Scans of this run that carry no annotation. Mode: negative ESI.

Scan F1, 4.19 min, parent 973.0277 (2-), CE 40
**TRACE (0-10%)** 202.9789 223.0209 387.0275 480.9929 1573.9086
**MINOR (10-30%)** 305.0236 328.9844 410.9890
**MAJOR (30-70%)** 59.0139 141.0172 201.0721 246.9813
**DOMINANT (70-100%)** 202.0788 203.0871

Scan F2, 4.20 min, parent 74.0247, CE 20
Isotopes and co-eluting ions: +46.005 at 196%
**TRACE (0-10%)** 50.2252 65.5487 72.3832
**DOMINANT (70-100%)** 74.0248

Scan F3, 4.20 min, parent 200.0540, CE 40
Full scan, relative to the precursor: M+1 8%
**TRACE (0-10%)** 72.0090
**MAJOR (30-70%)** 74.0247
**DOMINANT (70-100%)** 118.0510

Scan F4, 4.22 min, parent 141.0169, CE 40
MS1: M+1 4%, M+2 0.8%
**MINOR (10-30%)** 60.0172
**DOMINANT (70-100%)** 59.0139 61.0181

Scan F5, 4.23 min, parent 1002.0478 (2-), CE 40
**TRACE (0-10%)** 142.0216 246.9836 469.0297 551.0307 633.0323 1323.9194
**MINOR (10-30%)** 223.0182 305.0224 387.0277
**MAJOR (30-70%)** 59.0139 201.0717
**DOMINANT (70-100%)** 141.0172 202.0788 203.0872

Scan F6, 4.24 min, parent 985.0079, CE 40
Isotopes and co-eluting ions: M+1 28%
**TRACE (0-10%)** 164.9774 182.9887 201.0715 270.9435
**MINOR (10-30%)** 202.0788 203.0867 492.9897 574.9931 656.9946
**MAJOR (30-70%)** 59.0138 141.0169 328.9843 410.9870
**DOMINANT (70-100%)** 246.9811

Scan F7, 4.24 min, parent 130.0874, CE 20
**TRACE (0-10%)** 60.1577 66.6554 72.7878 108.3198
**DOMINANT (70-100%)** 130.0874

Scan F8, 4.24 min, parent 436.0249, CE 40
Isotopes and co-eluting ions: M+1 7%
**TRACE (0-10%)** 145.9653 190.0370 223.0207 272.0184
**MINOR (10-30%)** 64.9702 201.0717
**MAJOR (30-70%)** 63.9625 190.0157 202.0788 203.0870
**DOMINANT (70-100%)** 59.0139 108.0126 141.0171

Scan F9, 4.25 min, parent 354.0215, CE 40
**TRACE (0-10%)** 77.0228 145.9661 202.9777
**MINOR (10-30%)** 64.9703 141.0172
**MAJOR (30-70%)** 59.0139 63.9625 190.0158 201.0718 202.0788 203.0874
**DOMINANT (70-100%)** 108.0126

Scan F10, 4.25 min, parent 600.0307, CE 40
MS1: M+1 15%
**TRACE (0-10%)** 64.9705 145.9663 272.0178 354.0220
**MINOR (10-30%)** 63.9624 201.0723 223.0200 305.0230
**MAJOR (30-70%)** 108.0125 190.0155 202.0788 203.0870
**DOMINANT (70-100%)** 59.0139 141.0171

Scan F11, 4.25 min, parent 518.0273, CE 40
**TRACE (0-10%)** 64.9706 67.0044 145.9657 189.9949 223.0208 272.0190
**MINOR (10-30%)** 63.9625 201.0722
**MAJOR (30-70%)** 190.0157 202.0788 203.0869
**DOMINANT (70-100%)** 59.0139 108.0125 141.0170

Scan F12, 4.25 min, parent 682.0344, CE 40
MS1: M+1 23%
**TRACE (0-10%)** 63.9626 64.9704 145.9665 272.0188
**MINOR (10-30%)** 190.0157 201.0715 223.0199 305.0242 354.0220
**MAJOR (30-70%)** 59.0139 108.0126 202.0788 203.0871
**DOMINANT (70-100%)** 141.0171

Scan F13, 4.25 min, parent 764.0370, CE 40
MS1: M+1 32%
**TRACE (0-10%)** 63.9626 387.0249 436.0272
**MINOR (10-30%)** 190.0158 201.0720 223.0201 272.0194 354.0208
**MAJOR (30-70%)** 108.0125 202.0788 203.0868 305.0230
**DOMINANT (70-100%)** 59.0138 141.0171

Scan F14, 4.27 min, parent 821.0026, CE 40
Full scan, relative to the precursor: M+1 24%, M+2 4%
**TRACE (0-10%)** 164.9784 182.9894 201.0718 270.9420 574.9932
**MINOR (10-30%)** 202.0788 203.0868 492.9908
**MAJOR (30-70%)** 59.0139 141.0171 328.9847
**DOMINANT (70-100%)** 246.9814 410.9878

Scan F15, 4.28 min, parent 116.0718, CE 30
**TRACE (0-10%)** 66.8924
**DOMINANT (70-100%)** 116.0717

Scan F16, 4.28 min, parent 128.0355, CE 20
**TRACE (0-10%)** 97.1866 99.9942 117.5029 121.4309
**DOMINANT (70-100%)** 128.0355

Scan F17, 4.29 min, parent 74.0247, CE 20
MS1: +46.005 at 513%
**TRACE (0-10%)** 54.2340
**DOMINANT (70-100%)** 74.0248

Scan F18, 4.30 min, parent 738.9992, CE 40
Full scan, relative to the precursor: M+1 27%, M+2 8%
**TRACE (0-10%)** 164.9790 182.9882 201.0717 492.9911
**MINOR (10-30%)** 202.0788 203.0868
**MAJOR (30-70%)** 59.0139 141.0170 328.9844 410.9874
**DOMINANT (70-100%)** 246.9812

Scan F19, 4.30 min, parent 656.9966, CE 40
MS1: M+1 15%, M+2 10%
**TRACE (0-10%)** 182.9894 201.0714 329.0360 411.0572
**MINOR (10-30%)** 202.0788 203.0872
**MAJOR (30-70%)** 59.0139 410.9877
**DOMINANT (70-100%)** 141.0171 246.9814 328.9848

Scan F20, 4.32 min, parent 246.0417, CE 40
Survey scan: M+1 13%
**TRACE (0-10%)** 59.0140 63.9623 76.9703 79.9574 149.0155 201.0713
**MINOR (10-30%)** 100.0405 202.0788 203.0872
**MAJOR (30-70%)** 62.9911
**DOMINANT (70-100%)** 164.0388

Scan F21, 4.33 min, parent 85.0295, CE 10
**MINOR (10-30%)** 57.9935
**DOMINANT (70-100%)** 85.0296

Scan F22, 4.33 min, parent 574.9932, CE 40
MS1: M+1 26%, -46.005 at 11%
**TRACE (0-10%)** 161.8327 164.0393 164.9784 182.9886 247.0137 328.9339
**MINOR (10-30%)** 201.0718 410.9860
**MAJOR (30-70%)** 202.0788 203.0871
**DOMINANT (70-100%)** 59.0139 141.0171 246.9813 328.9847

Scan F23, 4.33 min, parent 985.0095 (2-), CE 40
**TRACE (0-10%)** 182.9891 202.1030 739.0009
**MINOR (10-30%)** 59.0139 201.0715 492.9906 656.9972
**MAJOR (30-70%)** 141.0171 202.0788 203.0872 410.9874 574.9942
**DOMINANT (70-100%)** 246.9812 328.9844

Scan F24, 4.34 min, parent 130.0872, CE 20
**TRACE (0-10%)** 91.8783 100.0715
**DOMINANT (70-100%)** 130.0874

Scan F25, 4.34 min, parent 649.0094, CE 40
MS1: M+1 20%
**TRACE (0-10%)** 121.8431 197.0042 201.0317 214.1137 287.7792 387.0273
**MINOR (10-30%)** 201.0714 223.0194 305.0238
**MAJOR (30-70%)** 59.0138 202.0788
**DOMINANT (70-100%)** 141.0169 203.0867

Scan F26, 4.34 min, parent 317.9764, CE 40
**TRACE (0-10%)** 80.0675 102.9495 176.9605 191.9845 236.0015
**MINOR (10-30%)** 201.0721
**MAJOR (30-70%)** 202.0788 203.0872 235.9738
**DOMINANT (70-100%)** 59.0139

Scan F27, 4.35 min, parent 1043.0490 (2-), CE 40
**TRACE (0-10%)** 633.0425
**MINOR (10-30%)** 201.0711 202.0788 223.0203 305.0235 387.0263 469.0295 551.0338
**MAJOR (30-70%)** 59.0139 203.0869
**DOMINANT (70-100%)** 141.0171

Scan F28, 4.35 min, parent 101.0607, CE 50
**MAJOR (30-70%)** 59.0140
**DOMINANT (70-100%)** 101.0609

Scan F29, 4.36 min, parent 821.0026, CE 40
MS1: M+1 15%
**TRACE (0-10%)** 164.9791 182.9897 574.9960
**MINOR (10-30%)** 201.0715 492.9907
**MAJOR (30-70%)** 59.0139 141.0172 202.0788 203.0872 328.9845 410.9881
**DOMINANT (70-100%)** 246.9816

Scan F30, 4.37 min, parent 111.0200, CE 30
**MINOR (10-30%)** 58.0142 68.0256
**DOMINANT (70-100%)** 111.0203

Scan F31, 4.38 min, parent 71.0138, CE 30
**MINOR (10-30%)** 70.2533
**DOMINANT (70-100%)** 71.0138

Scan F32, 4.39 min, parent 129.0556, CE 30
**MAJOR (30-70%)** 50.7775 65.1056 79.9340 85.6408
**DOMINANT (70-100%)** 129.0561

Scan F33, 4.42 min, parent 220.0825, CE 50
**TRACE (0-10%)** 61.0368 75.0089 99.9264 135.0306 178.9840
**MAJOR (30-70%)** 201.0714
**DOMINANT (70-100%)** 202.0788 203.0870

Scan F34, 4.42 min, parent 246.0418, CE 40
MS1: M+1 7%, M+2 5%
**TRACE (0-10%)** 59.0139 63.9626 74.0248 76.9703 77.9785 149.0150 237.0743 246.0435
**MINOR (10-30%)** 100.0404 201.0713
**MAJOR (30-70%)** 62.9909 202.0788 203.0867
**DOMINANT (70-100%)** 164.0386

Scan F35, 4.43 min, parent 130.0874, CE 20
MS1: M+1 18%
**TRACE (0-10%)** 91.9459
**DOMINANT (70-100%)** 130.0876

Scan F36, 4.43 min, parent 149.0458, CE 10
**MINOR (10-30%)** 94.0287 100.0453
**DOMINANT (70-100%)** 149.0478

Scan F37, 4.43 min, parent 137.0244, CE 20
**MAJOR (30-70%)** 137.0233
**DOMINANT (70-100%)** 94.9805

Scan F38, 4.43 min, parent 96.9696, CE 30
**MAJOR (30-70%)** 96.9701
**DOMINANT (70-100%)** 59.0139 78.9593

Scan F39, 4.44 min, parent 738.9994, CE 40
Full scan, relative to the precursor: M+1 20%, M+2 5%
**TRACE (0-10%)** 164.9785 182.9901 406.9008 574.9992
**MINOR (10-30%)** 201.0715 492.9889
**MAJOR (30-70%)** 59.0139 141.0171 202.0788 203.0872 328.9842 410.9871
**DOMINANT (70-100%)** 246.9812

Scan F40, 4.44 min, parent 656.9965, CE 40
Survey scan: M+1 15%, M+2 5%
**TRACE (0-10%)** 182.9886 202.0558 247.0138
**MINOR (10-30%)** 201.0713
**MAJOR (30-70%)** 59.0139 141.0171 202.0788 203.0867 410.9877
**DOMINANT (70-100%)** 246.9813 328.9845

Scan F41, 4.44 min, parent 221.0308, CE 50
**TRACE (0-10%)** 56.9748 59.0141 119.0176 138.9526 154.9485 156.9230 160.9732 175.0833
**MINOR (10-30%)** 196.9941 201.0721
**MAJOR (30-70%)** 202.0788 203.0871 221.0309
**DOMINANT (70-100%)** 178.9840

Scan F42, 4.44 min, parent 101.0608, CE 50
**MINOR (10-30%)** 59.0140
**DOMINANT (70-100%)** 101.0608

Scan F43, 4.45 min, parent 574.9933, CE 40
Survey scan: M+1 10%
**TRACE (0-10%)** 57.0741 92.1018 148.1390 364.9900 410.9877 569.4125
**MAJOR (30-70%)** 59.0139 141.0172 201.0714 246.9814 328.9847
**DOMINANT (70-100%)** 202.0788 203.0872

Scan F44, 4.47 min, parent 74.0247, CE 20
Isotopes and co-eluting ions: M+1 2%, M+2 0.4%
**DOMINANT (70-100%)** 74.0248

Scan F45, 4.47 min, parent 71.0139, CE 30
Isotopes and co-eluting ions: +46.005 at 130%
**DOMINANT (70-100%)** 71.0139

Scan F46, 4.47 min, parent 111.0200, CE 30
**MINOR (10-30%)** 68.0256 75.9706
**DOMINANT (70-100%)** 111.0203

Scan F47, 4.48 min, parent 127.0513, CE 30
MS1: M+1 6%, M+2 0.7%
**DOMINANT (70-100%)** 111.0457

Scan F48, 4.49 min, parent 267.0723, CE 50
**TRACE (0-10%)** 201.0358 202.0566 203.0512 219.0856
**MAJOR (30-70%)** 201.0715
**DOMINANT (70-100%)** 202.0788 203.0866

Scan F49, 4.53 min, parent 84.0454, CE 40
**TRACE (0-10%)** 75.7098
**DOMINANT (70-100%)** 84.0455

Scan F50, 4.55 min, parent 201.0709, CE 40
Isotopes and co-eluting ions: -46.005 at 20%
**TRACE (0-10%)** 157.0356 162.9164 184.0014
**MINOR (10-30%)** 201.0714
**DOMINANT (70-100%)** 59.0139

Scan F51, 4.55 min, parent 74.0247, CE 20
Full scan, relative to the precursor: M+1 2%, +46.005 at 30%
**DOMINANT (70-100%)** 74.0247

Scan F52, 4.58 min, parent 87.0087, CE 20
**MAJOR (30-70%)** 65.3727
**DOMINANT (70-100%)** 87.0089

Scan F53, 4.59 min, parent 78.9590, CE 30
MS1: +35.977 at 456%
**TRACE (0-10%)** 60.6157
**DOMINANT (70-100%)** 78.9591

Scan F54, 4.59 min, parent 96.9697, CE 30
**MINOR (10-30%)** 78.9652 93.8977
**MAJOR (30-70%)** 96.9697
**DOMINANT (70-100%)** 78.9592

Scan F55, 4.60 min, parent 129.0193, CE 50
**DOMINANT (70-100%)** 79.9032 129.0203

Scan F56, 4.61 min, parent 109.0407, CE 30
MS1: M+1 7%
**DOMINANT (70-100%)** 50.6765

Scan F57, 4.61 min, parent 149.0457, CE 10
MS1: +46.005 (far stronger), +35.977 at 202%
**MINOR (10-30%)** 59.0140
**DOMINANT (70-100%)** 149.0466

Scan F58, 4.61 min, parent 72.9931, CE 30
**MINOR (10-30%)** 65.6503
**DOMINANT (70-100%)** 72.9932

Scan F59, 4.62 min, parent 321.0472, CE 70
**TRACE (0-10%)** 78.9591 100.1236 200.9083 216.1139 222.7876 290.0580
**MAJOR (30-70%)** 201.0712
**DOMINANT (70-100%)** 202.0788 203.0869

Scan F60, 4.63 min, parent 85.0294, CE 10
**TRACE (0-10%)** 84.9513
**MINOR (10-30%)** 85.0295
**DOMINANT (70-100%)** 84.9907 85.0043

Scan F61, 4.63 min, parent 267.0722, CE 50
**TRACE (0-10%)** 61.0285 185.0227 210.1320
**MINOR (10-30%)** 78.9595 110.9857
**MAJOR (30-70%)** 201.0713
**DOMINANT (70-100%)** 202.0788 203.0870

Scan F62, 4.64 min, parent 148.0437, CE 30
**DOMINANT (70-100%)** 57.8090 63.4052

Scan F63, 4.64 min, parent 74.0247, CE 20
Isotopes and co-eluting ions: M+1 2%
**DOMINANT (70-100%)** 74.0248

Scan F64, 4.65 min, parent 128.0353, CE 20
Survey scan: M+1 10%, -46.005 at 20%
**TRACE (0-10%)** 99.9943
**DOMINANT (70-100%)** 128.0354

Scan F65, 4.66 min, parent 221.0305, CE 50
**TRACE (0-10%)** 57.9292 87.9369 116.9635 176.9850 178.9849
**MINOR (10-30%)** 101.9522 112.9323 174.9686 192.9792
**MAJOR (30-70%)** 59.0138 145.9418 201.0715
**DOMINANT (70-100%)** 202.0788 203.0867

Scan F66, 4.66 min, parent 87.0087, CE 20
**MAJOR (30-70%)** 63.0174
**DOMINANT (70-100%)** 87.0087

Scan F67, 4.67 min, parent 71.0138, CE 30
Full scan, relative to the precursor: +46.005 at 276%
**MINOR (10-30%)** 55.9828
**DOMINANT (70-100%)** 71.0140

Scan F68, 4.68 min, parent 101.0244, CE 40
**DOMINANT (70-100%)** 73.0298 101.0245

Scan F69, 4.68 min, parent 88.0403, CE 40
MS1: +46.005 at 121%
**TRACE (0-10%)** 64.2942
**DOMINANT (70-100%)** 88.0404

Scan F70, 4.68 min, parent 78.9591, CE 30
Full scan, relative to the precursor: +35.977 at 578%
**MINOR (10-30%)** 57.8527
**DOMINANT (70-100%)** 78.9590

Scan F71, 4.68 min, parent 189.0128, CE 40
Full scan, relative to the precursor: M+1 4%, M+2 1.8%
**TRACE (0-10%)** 74.0248 189.0131
**MINOR (10-30%)** 104.0354
**DOMINANT (70-100%)** 61.9884

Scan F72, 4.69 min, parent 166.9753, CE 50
**MINOR (10-30%)** 99.0213 120.9421
**MAJOR (30-70%)** 68.9958 78.9592 138.9529
**DOMINANT (70-100%)** 148.9729

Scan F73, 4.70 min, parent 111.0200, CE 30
**MINOR (10-30%)** 56.8697 57.6221
**DOMINANT (70-100%)** 111.0203

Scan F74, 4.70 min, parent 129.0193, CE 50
**DOMINANT (70-100%)** 52.1780 53.0676 75.0477

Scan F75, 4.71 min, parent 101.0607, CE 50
**MINOR (10-30%)** 59.0141
**DOMINANT (70-100%)** 101.0608

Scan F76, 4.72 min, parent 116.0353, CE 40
**DOMINANT (70-100%)** 99.9259

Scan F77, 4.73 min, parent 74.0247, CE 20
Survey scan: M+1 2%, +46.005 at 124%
**DOMINANT (70-100%)** 74.0248

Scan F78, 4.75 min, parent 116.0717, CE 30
**MAJOR (30-70%)** 99.9260
**DOMINANT (70-100%)** 116.0719

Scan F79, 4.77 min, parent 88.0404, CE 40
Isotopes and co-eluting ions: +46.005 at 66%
**TRACE (0-10%)** 83.5822
**DOMINANT (70-100%)** 88.0405

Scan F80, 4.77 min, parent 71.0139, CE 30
**MINOR (10-30%)** 53.9894
**DOMINANT (70-100%)** 71.0141

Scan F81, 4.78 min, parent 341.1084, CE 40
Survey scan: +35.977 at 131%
**TRACE (0-10%)** 59.0140 119.0351
**MAJOR (30-70%)** 201.0716
**DOMINANT (70-100%)** 202.0788 203.0868

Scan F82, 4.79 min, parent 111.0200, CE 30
**MINOR (10-30%)** 62.9056 64.8897
**DOMINANT (70-100%)** 111.0204

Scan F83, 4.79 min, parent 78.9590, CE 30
**MINOR (10-30%)** 56.2611 63.2400 70.4291
**DOMINANT (70-100%)** 78.9592

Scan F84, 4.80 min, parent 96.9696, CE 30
**MINOR (10-30%)** 73.9656 88.0905
**MAJOR (30-70%)** 96.9697
**DOMINANT (70-100%)** 78.9591

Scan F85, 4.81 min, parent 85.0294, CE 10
**TRACE (0-10%)** 84.9514 85.0295
**MINOR (10-30%)** 84.9908
**DOMINANT (70-100%)** 85.0043

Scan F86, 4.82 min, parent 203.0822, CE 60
**TRACE (0-10%)** 51.9187 107.0428
**DOMINANT (70-100%)** 59.0139 61.9884 201.0720

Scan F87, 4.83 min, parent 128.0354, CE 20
**TRACE (0-10%)** 99.9943
**DOMINANT (70-100%)** 128.0354

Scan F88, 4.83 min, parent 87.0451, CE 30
**MINOR (10-30%)** 57.0709 73.0347
**DOMINANT (70-100%)** 87.0455

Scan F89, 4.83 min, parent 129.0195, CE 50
**DOMINANT (70-100%)** 76.9065 89.1939 118.2250 123.5301

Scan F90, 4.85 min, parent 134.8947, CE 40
**TRACE (0-10%)** 66.0098 75.0088 93.0208 99.9258 108.0317
**DOMINANT (70-100%)** 134.8948

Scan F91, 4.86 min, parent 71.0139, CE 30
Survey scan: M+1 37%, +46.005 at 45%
**MINOR (10-30%)** 54.3393 66.0538
**DOMINANT (70-100%)** 71.0140

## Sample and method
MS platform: Thermo Orbitrap Exploris 120
Run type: pooled QC
This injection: material: Colon; chromatography: HILIC; Atlantis Premier BEH Z-HILIC Column (2.1 × 100 mm, 1.7 μm)
Data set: Metabolic Flux Analysis of Glycolysis and the Pentose Phosphate Pathway Using U-¹³C-Glucose Stable Isotope Tracing in WT type and TIGAR-knockout HIEC-6 cells
